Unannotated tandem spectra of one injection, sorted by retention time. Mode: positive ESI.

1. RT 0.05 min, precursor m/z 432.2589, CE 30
# Peak m/z	rel_int
53.8146	20
59.0601	29
63.4632	24
72.6120	20
80.5623	19
88.1119	100
139.4187	19
154.9978	23

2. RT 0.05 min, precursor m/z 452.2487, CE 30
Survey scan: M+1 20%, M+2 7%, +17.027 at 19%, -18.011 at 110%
# Peak m/z	rel_int
73.5117	87
83.2137	92
95.0658	100
96.4273	92
350.9818	95
391.3901	92

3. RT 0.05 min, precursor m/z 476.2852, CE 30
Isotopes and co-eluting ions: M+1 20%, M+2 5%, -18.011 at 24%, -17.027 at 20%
# Peak m/z	rel_int
59.0605	65
88.1122	100
97.0647	65
99.0437	77
109.9541	52
252.9009	53

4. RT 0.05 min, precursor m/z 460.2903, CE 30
# Peak m/z	rel_int
75.7753	52
78.6894	50
88.1120	100
90.1652	51
102.1273	54
251.3356	48

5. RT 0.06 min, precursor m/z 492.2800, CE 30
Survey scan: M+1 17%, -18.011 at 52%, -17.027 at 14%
# Peak m/z	rel_int
59.0603	90
88.1117	70
99.0442	100
220.7669	59
275.3299	56
363.1688	58
482.4772	56

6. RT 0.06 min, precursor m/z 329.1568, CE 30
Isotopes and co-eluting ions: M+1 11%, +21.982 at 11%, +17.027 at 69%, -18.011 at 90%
# Peak m/z	rel_int
50.6061	35
55.6772	32
74.7039	36
89.5518	36
119.5124	34
123.0423	42
255.1208	48
329.1569	100

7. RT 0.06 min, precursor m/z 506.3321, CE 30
# Peak m/z	rel_int
59.0604	55
88.1118	100
97.0648	44
99.0439	63
99.8926	38
126.8719	48
274.1408	51
405.6730	39

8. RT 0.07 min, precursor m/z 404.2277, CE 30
# Peak m/z	rel_int
59.0601	27
88.1121	100
97.0651	32
99.0444	35
109.0645	26
177.8359	31
240.2455	27

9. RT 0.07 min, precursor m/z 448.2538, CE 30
# Peak m/z	rel_int
69.0744	16
88.1120	100
123.0804	16
338.3400	14

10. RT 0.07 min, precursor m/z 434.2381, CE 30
# Peak m/z	rel_int
55.9656	40
74.0963	75
78.9038	46
88.1121	100
95.0755	42
97.0647	61
99.0441	46
113.0580	38
337.7154	43

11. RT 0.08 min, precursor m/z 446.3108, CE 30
# Peak m/z	rel_int
55.0153	24
88.1120	100
123.0811	29
377.2923	26

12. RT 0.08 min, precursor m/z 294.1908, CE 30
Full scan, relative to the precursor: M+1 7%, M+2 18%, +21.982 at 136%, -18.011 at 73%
# Peak m/z	rel_int
51.3693	86
55.0113	86
61.4397	83
66.3745	100
87.2278	90
93.4007	89
102.3093	88
189.3685	91

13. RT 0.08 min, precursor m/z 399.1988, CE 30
# Peak m/z	rel_int
75.5916	91
87.6715	89
154.1942	100
215.4159	83

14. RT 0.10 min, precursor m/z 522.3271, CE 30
# Peak m/z	rel_int
88.1117	100
121.9746	42
258.2215	42
276.7415	46
383.9579	45
515.1141	47

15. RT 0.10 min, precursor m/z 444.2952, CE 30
# Peak m/z	rel_int
80.5622	40
88.1120	100
206.8180	51
220.5579	51

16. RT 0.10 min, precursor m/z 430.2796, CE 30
# Peak m/z	rel_int
62.9195	26
88.1121	100
118.9267	23
324.2865	24

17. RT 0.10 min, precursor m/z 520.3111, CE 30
# Peak m/z	rel_int
59.0603	64
84.9271	51
88.1118	80
97.0643	100
426.6924	72

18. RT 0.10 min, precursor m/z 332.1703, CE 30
# Peak m/z	rel_int
59.9501	47
88.1116	61
99.0441	47
111.0805	60
141.0573	47
169.0865	100
205.1195	53
212.8393	46

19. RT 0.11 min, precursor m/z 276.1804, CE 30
# Peak m/z	rel_int
52.1196	44
82.9283	39
83.2522	44
94.5391	39
171.1022	100

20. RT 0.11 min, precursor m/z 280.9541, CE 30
# Peak m/z	rel_int
93.8951	17
104.9922	100
123.0800	17
222.0675	14

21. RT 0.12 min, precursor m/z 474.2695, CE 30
# Peak m/z	rel_int
54.8673	34
59.0604	36
88.1120	100
113.5675	31
431.6981	34

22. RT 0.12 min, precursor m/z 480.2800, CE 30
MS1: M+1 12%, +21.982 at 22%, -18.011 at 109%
# Peak m/z	rel_int
105.1411	88
115.0754	98
222.0279	84
312.2253	100
415.7691	99

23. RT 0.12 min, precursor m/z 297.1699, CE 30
# Peak m/z	rel_int
137.0972	90
203.5573	100
211.1952	94

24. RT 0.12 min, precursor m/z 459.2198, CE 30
# Peak m/z	rel_int
59.0601	82
114.0732	70
304.1139	81
401.3248	100

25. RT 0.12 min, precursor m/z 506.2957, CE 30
# Peak m/z	rel_int
88.1121	100
99.0437	67
111.9962	35
123.0807	42
159.8290	36
184.8174	38
207.1666	43

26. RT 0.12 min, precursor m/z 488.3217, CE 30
# Peak m/z	rel_int
62.1631	30
71.5774	26
73.6998	34
73.7317	29
88.1120	100
96.4912	28
104.0884	28
107.3111	27
225.4953	29
439.1595	28

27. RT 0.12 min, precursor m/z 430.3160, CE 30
# Peak m/z	rel_int
57.0965	43
63.3162	57
88.1120	100
169.7756	49
235.4296	43
254.1476	52
269.4127	44
343.1505	48

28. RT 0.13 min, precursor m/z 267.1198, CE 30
# Peak m/z	rel_int
113.0596	54
123.0807	100
169.0854	61
191.1079	54
207.8941	59
267.1199	96

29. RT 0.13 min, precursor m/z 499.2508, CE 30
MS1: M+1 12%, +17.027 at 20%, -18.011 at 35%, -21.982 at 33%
# Peak m/z	rel_int
88.1118	100
123.0413	90
149.1185	73
406.6716	94
415.7760	64

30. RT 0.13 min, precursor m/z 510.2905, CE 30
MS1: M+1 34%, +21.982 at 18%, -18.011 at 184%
# Peak m/z	rel_int
61.9295	100
112.9843	98
167.8588	94
419.4629	89

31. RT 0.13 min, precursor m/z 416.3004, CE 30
# Peak m/z	rel_int
57.9374	33
88.1119	100
113.0598	41
306.1673	37

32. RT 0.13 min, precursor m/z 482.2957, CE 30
# Peak m/z	rel_int
88.1124	62
89.0595	100
97.0637	58
132.1059	53
169.1197	50

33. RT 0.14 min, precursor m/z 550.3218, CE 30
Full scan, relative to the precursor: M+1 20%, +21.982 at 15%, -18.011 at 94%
# Peak m/z	rel_int
97.0648	55
99.0446	100
142.0841	64
532.3427	60

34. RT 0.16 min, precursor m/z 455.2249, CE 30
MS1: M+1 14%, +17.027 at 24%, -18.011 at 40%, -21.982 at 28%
# Peak m/z	rel_int
52.8322	55
69.1527	58
123.0416	100
123.2148	58

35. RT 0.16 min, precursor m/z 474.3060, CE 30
# Peak m/z	rel_int
62.5580	33
74.0966	41
75.8540	30
88.1121	100
184.3481	30
441.3406	32

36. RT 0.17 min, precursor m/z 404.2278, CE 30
# Peak m/z	rel_int
79.6988	27
88.1120	100
165.2196	28

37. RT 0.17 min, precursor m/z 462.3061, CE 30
# Peak m/z	rel_int
65.9379	36
88.1123	100
97.0647	50
102.1277	63
289.3277	46
362.3063	38

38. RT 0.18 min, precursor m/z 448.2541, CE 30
# Peak m/z	rel_int
58.3061	14
65.8710	20
88.1119	100
110.6495	14
125.2039	14
225.8040	14
281.3225	15

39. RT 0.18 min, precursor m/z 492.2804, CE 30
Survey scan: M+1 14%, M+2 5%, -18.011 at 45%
# Peak m/z	rel_int
87.0597	73
97.0642	100
155.9615	66
298.9178	65

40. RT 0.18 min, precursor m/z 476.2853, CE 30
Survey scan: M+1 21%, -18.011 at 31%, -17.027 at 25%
# Peak m/z	rel_int
59.0601	75
76.5945	58
88.1118	100
143.4899	51
143.7851	53
262.0870	57
311.5063	58

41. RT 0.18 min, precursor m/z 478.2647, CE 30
# Peak m/z	rel_int
59.0604	94
88.1117	99
95.0851	100
128.1559	92
356.7746	89

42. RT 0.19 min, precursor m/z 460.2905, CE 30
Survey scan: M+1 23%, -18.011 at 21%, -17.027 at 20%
# Peak m/z	rel_int
88.1118	100
99.0436	44
102.1278	54
245.7886	45
460.2848	48

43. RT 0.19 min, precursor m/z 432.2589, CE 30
# Peak m/z	rel_int
74.0967	20
88.1119	100
95.0848	17
123.0802	20

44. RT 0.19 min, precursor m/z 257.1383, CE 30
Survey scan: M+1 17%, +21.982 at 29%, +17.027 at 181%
# Peak m/z	rel_int
113.0591	100

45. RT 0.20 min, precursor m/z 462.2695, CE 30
# Peak m/z	rel_int
59.0602	37
88.1120	100
99.0440	53
102.1279	53
121.9152	33

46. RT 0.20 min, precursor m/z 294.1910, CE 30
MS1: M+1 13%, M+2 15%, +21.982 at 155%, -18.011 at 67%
# Peak m/z	rel_int
52.5731	100
63.4116	86
64.6840	83
67.7838	92
70.9894	99
82.4930	91
125.4226	94
151.7399	88

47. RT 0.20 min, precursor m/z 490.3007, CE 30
# Peak m/z	rel_int
59.0604	36
88.1122	100
169.0847	31
354.0441	37
366.8606	37
399.7984	32

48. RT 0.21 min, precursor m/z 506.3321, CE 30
# Peak m/z	rel_int
55.0728	41
59.0600	50
88.1121	100
90.1148	39
97.0648	58
99.0441	58
149.8829	46
169.0869	40
458.1909	41

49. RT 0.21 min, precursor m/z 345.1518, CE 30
# Peak m/z	rel_int
59.0602	80
88.1119	90
123.0412	100
197.0801	71
281.0652	71

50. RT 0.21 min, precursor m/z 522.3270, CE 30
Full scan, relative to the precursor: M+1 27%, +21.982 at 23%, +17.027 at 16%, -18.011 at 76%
# Peak m/z	rel_int
88.1116	100
179.7198	79
181.7548	85

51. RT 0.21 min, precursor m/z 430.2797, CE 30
# Peak m/z	rel_int
88.1119	100
89.0200	25
97.0655	31
104.0062	22
203.0128	28

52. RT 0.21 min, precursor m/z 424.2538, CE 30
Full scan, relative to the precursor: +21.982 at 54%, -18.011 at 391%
# Peak m/z	rel_int
65.2161	91
74.9455	90
124.6942	93
140.3322	87
145.6238	89
149.4369	94
154.5616	100
205.5755	93

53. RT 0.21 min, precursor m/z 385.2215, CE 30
# Peak m/z	rel_int
63.9890	64
88.1119	87
97.0646	95
123.0415	100
241.1464	58

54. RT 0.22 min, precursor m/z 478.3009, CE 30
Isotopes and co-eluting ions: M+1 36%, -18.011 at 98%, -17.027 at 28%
# Peak m/z	rel_int
72.0980	69
88.1120	89
89.9312	66
97.0647	100
125.0591	61

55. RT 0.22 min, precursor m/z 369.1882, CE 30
# Peak m/z	rel_int
99.8543	52
123.0802	68
181.0850	56
209.0788	100
222.2590	50
243.2002	60
253.8987	54
287.6874	50

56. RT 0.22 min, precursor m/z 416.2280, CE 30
# Peak m/z	rel_int
54.7723	39
61.3011	34
64.3807	34
73.4415	32
87.5171	30
88.1119	100
106.8480	37
123.0806	34
175.5381	30

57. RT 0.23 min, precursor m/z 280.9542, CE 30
# Peak m/z	rel_int
104.9920	100
123.0816	19

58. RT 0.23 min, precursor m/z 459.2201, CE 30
# Peak m/z	rel_int
56.7165	90
107.9812	77
163.9880	73
332.4917	80
425.2744	100

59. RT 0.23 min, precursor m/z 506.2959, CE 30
# Peak m/z	rel_int
88.1122	100
97.0647	33
111.0800	37
139.0737	30
165.9088	36

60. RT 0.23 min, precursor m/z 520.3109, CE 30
# Peak m/z	rel_int
88.1121	85
97.0645	62
99.0439	100
144.9785	51
240.7469	55

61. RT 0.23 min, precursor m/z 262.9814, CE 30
# Peak m/z	rel_int
67.9304	24
68.0928	20
78.9162	21
104.9921	100
124.8934	24
169.0863	35

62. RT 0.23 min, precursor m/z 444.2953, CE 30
# Peak m/z	rel_int
50.3864	24
55.4430	28
56.6054	28
63.0476	26
68.1165	25
88.1121	100
304.2780	32

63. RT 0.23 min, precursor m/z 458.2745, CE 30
# Peak m/z	rel_int
73.9005	42
80.8768	46
88.1120	100
150.9101	48
286.1052	45

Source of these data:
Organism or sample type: Caenorhabditis elegans
Acquired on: Thermo Orbitrap ID-X Tribrid
Material: whole worms (day 1 adults)
Medium: NGM plates with OP50, 51 mM NaCl
Genotype: wild type
Time: day 1 adult
Method: positive mode lipidomics, C18
Sample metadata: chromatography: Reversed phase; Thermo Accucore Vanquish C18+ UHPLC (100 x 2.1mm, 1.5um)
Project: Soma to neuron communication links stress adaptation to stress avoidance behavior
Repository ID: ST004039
